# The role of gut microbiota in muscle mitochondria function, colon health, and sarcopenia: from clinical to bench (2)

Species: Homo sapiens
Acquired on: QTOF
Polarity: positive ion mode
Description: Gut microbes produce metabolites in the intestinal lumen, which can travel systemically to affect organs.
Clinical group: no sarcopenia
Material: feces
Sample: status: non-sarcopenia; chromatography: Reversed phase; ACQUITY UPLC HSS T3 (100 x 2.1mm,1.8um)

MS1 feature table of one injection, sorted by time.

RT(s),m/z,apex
419,148.1,1.2e3
419,131.1,5.2e2
419,130.1,7.2e2
419,416.4,4.5e2
419,95.1,3.4e2
420,413.3,7.5e2
420,391.3,6.3e2
420,437.3,3.6e2
421,81.1,3.9e2
421,343.2,2.8e2
422,289.2,7.9e2
422,501.3,2.5e2
423,263.0,5.7e2
423,491.3,3.1e2
423,533.3,2.8e2
423,241.1,4.0e2
423,229.1,3.2e2
423,305.2,2.9e2
424,293.2,1.0e3
424,253.2,6.4e2
424,275.2,3.0e2
424,277.2,2.6e2
425,655.3,6.3e2
425,535.3,2.7e2
426,189.1,9.5e2
426,243.2,7.6e2
426,211.1,5.4e2
426,81.1,3.5e2
427,353.2,3.1e2
428,351.2,9.1e2
428,105.0,5.9e2
428,130.2,3.6e2
429,309.2,5.8e2
429,330.2,5.8e2
429,255.2,3.5e2
430,311.2,5.8e2
432,493.3,3.5e2
433,357.3,6.3e2
433,491.3,4.0e2
433,803.5,8.3e2
433,373.3,6.9e2
433,423.3,3.6e2
433,501.3,3.4e2
433,195.1,3.4e2
433,95.1,3.0e2
434,321.2,7.0e2
434,417.3,3.2e2
434,380.3,3.0e2
434,343.3,4.8e2
435,411.3,3.6e2
435,313.3,1.7e3
435,545.3,3.1e2
436,403.3,1.4e3
437,421.3,1.6e3
437,158.0,5.1e2
437,258.3,4.0e2
437,81.1,3.8e2
438,369.3,8.8e2
438,130.2,3.5e2
438,390.4,1.0e3
438,475.3,4.0e2
438,369.2,2.9e2
439,286.2,3.1e2
439,533.3,3.0e2
440,392.3,7.9e2
440,374.3,4.7e2
440,414.3,4.5e2
440,328.2,5.3e2
440,356.3,4.7e2
440,108.0,4.5e2
441,181.0,1.4e3
441,293.2,9.3e2
441,432.2,8.7e2
441,119.1,8.3e2
441,531.4,6.1e2
441,453.2,5.2e2
441,485.3,4.6e2
441,275.2,2.6e2
442,307.2,4.8e2
442,257.0,4.7e2
442,337.2,3.0e2
443,319.2,2.9e2
443,501.3,2.6e2
443,299.3,6.4e2
443,89.1,3.1e2
444,339.3,5.1e2
444,529.3,3.0e2
444,241.0,2.5e2
445,381.3,1.2e3
445,439.3,3.8e2
445,329.0,3.4e2
446,595.3,3.7e2
446,327.0,3.5e2
446,718.3,7.7e2
446,533.3,3.8e2
446,521.3,3.0e2
447,517.3,5.3e2
447,547.4,3.0e2
447,489.3,3.0e2
447,807.6,5.7e2
447,375.3,5.5e2
447,415.3,5.5e2
447,475.3,3.2e2
447,493.3,3.1e2
447,364.3,2.7e2
448,473.3,4.0e2
448,81.1,4.0e2
448,545.3,3.8e2
448,443.3,3.8e2
448,349.2,3.6e2
448,495.3,3.3e2
448,491.3,3.0e2
449,411.3,4.3e2
449,531.4,3.4e2
449,353.2,3.2e2
449,453.3,4.8e2
449,369.2,2.5e2
450,581.2,7.5e2
450,291.2,7.4e2
450,374.3,5.1e2
450,339.0,4.5e2
450,583.3,4.2e2
450,517.4,2.6e2
450,337.2,3.7e2
450,279.2,3.4e2
450,515.3,2.7e2
451,269.2,9.4e2
451,297.2,4.7e2
451,159.0,3.7e2
451,286.2,3.2e2
451,321.2,2.8e2
451,535.3,5.6e2
451,359.2,3.6e2
452,381.3,8.5e2
452,251.2,5.9e2
452,375.3,5.5e2
452,519.3,5.4e2
453,521.3,3.9e2
453,533.3,3.5e2
454,403.3,3.9e2
455,751.5,1.7e3
455,421.3,7.1e2
455,768.5,6.6e2
455,371.3,6.4e2
455,434.3,3.2e2
455,455.3,5.9e2
456,415.3,1.4e3
456,321.2,3.4e2
457,297.2,3.5e2
457,311.2,2.6e2
457,457.3,4.3e2
459,309.3,9.4e2
459,449.3,8.8e2
459,861.5,4.9e2
459,514.2,4.8e2
459,408.3,1.4e3
459,498.2,1.2e3
459,882.5,9.2e2
459,904.5,4.5e2
461,517.3,2.3e2
461,357.3,5.9e2
462,406.3,5.8e2
462,335.2,3.4e2
462,827.5,9.9e2
463,159.0,3.8e2
463,473.3,8.0e2
463,397.2,5.0e2
463,77.0,3.4e2
464,91.1,1.1e3
464,460.3,1.1e3
464,846.4,8.0e2
464,446.3,6.2e2
466,569.3,7.5e2
467,346.3,2.8e2
467,291.2,1.0e3
467,389.3,8.3e2
467,499.3,5.1e2
467,457.3,4.8e2
467,423.3,3.5e2
468,406.3,1.6e3
468,799.5,1.3e3
468,411.2,1.3e3
468,371.3,6.3e2
468,466.4,5.1e2
468,328.2,4.7e2
469,271.1,5.3e2
469,519.3,4.4e2
469,445.3,5.6e2
470,267.2,4.0e2
471,108.0,4.3e2
471,81.1,3.0e2
471,449.3,2.6e2
472,304.3,1.3e3
472,332.3,3.3e2
473,295.2,6.2e2
473,346.3,5.1e2
473,159.0,3.4e2
473,521.3,2.7e2
474,335.2,5.8e2
474,445.3,6.4e2
474,314.2,5.5e2
474,405.3,3.9e2
475,491.4,8.0e2
475,517.4,8.0e2
475,423.3,4.3e2
475,351.2,5.6e2
475,163.1,5.0e2
475,517.3,4.8e2
476,209.2,1.2e3
476,411.3,6.3e2
477,119.1,1.0e3
477,453.2,7.1e2
477,81.0,3.1e2
477,282.3,2.9e2
477,349.2,2.8e2
478,529.9,3.9e2
478,297.2,1.2e3
478,367.3,6.5e2
479,425.3,3.4e2
480,440.3,9.3e2
480,281.2,1.2e3
480,319.2,7.5e2
480,89.1,3.3e2
480,462.3,3.1e2
481,321.2,6.6e2
482,547.4,3.1e2
482,501.3,4.9e2
483,521.3,2.8e2
483,383.4,1.2e3
484,241.0,3.0e2
484,563.4,2.5e2
484,387.3,6.7e2
484,475.3,3.1e2
484,545.3,2.5e2
485,350.3,4.6e2
485,81.1,3.1e2
486,119.1,6.8e2
486,453.2,4.2e2
486,379.3,3.4e2
486,432.2,1.0e3
486,228.1,4.5e2
487,312.2,4.1e2
487,457.3,2.5e2
487,277.2,1.1e3
487,349.2,9.2e2
487,263.0,5.6e2
489,440.3,1.8e3
489,462.3,5.6e2
489,339.3,4.9e2
490,311.2,4.9e2
490,517.4,4.6e2
490,563.4,2.7e2
491,417.3,3.0e2
492,314.3,8.0e2
492,286.1,7.7e2
493,158.0,6.6e2
494,319.2,1.1e3
494,105.0,6.3e2
494,130.2,4.0e2
495,337.2,8.3e2
495,295.2,6.1e2
495,418.4,4.8e2
495,503.4,4.4e2
496,500.3,1.5e3
496,473.2,7.0e2
496,516.2,4.8e2
497,504.4,9.3e2
497,929.5,7.3e2
497,490.2,3.4e2
497,339.3,1.0e3
497,841.5,3.7e2
498,410.3,1.4e3
498,889.5,4.4e2
498,375.3,1.1e3
499,930.5,5.0e2
499,521.3,4.6e2
500,503.3,4.7e2
500,429.2,1.4e3
500,783.6,1.2e3
501,355.3,5.6e2
501,529.3,2.9e2
501,461.3,1.1e3
501,455.3,8.5e2
501,373.3,7.6e2
501,547.4,6.0e2
501,519.3,5.6e2
501,830.6,4.1e2
501,549.4,3.4e2
501,545.3,3.4e2
502,415.3,1.1e3
502,476.3,9.5e2
502,477.3,7.4e2
502,897.7,7.2e2
502,309.2,4.9e2
502,513.4,3.5e2
502,563.4,3.3e2
502,374.4,3.3e2
502,277.2,2.8e2
502,595.3,3.5e2
503,281.2,8.6e2
503,475.3,3.3e2
503,311.2,3.9e2
503,483.3,3.0e2
503,443.3,2.6e2
504,297.2,1.8e3
504,314.3,8.4e2
504,501.3,4.7e2
504,251.2,3.5e2
504,159.0,3.1e2
505,427.4,6.9e2
505,503.4,6.3e2
505,459.3,3.6e2
505,517.3,2.9e2
506,328.2,3.0e2
506,335.2,4.5e2
506,291.2,3.8e2
507,140.0,1.7e3
508,356.4,8.6e2
508,339.0,2.7e2
508,318.2,6.9e2
508,718.3,3.2e2
508,83.0,2.9e2
509,257.0,9.4e2
509,517.3,2.4e2
510,415.3,8.4e2
510,89.1,3.1e2
510,473.3,1.5e3
510,392.3,5.3e2
510,455.3,4.4e2
510,441.3,2.7e2
511,531.3,1.4e3
511,415.2,1.1e3
511,437.2,7.3e2
511,457.3,4.7e2
511,385.3,3.6e2
513,157.0,6.8e2
513,503.4,5.2e2
513,291.2,3.5e2
513,102.0,8.7e2
513,81.1,3.6e2
513,280.3,3.1e2
514,555.3,7.0e2
514,351.2,3.1e2
515,87.0,1.8e3
515,263.0,5.0e2
515,515.3,4.0e2
516,333.2,4.4e2
517,321.2,4.7e2
518,124.0,7.6e2
518,143.0,5.7e2
518,130.2,4.3e2
518,181.0,1.1e3
518,394.2,4.8e2
518,410.3,3.9e2
519,374.3,1.0e3
519,245.2,9.7e2
519,445.3,4.1e2
519,444.4,3.2e2
520,319.2,1.3e3
520,307.2,4.0e2
520,383.3,3.9e2
520,309.2,5.4e2
521,337.2,6.7e2
521,570.5,2.8e2
522,476.3,7.9e2
522,531.3,3.3e2
522,81.1,3.0e2
522,376.3,6.7e2
523,293.2,7.0e2
523,595.3,2.7e2
524,95.1,3.5e2
524,482.4,3.1e2
525,410.3,3.7e2
525,163.1,5.5e2
526,517.3,1.2e3
526,412.4,3.2e2
526,499.4,2.9e2
526,441.3,1.1e3
526,459.3,1.0e3
526,396.3,2.8e2
526,251.2,2.5e2
527,487.4,4.2e2
527,149.1,2.7e2
527,411.4,1.0e3
527,332.3,3.8e2
528,429.4,3.9e2
529,425.3,5.2e2
529,501.4,4.8e2
529,577.3,4.4e2
529,89.1,3.4e2
529,189.1,3.3e2
530,321.2,4.1e2
532,455.3,1.2e3
533,158.0,7.8e2
533,467.3,6.2e2
533,343.2,3.3e2
533,298.2,2.3e2
534,303.2,6.2e2
534,454.4,4.1e2
534,181.1,3.4e2
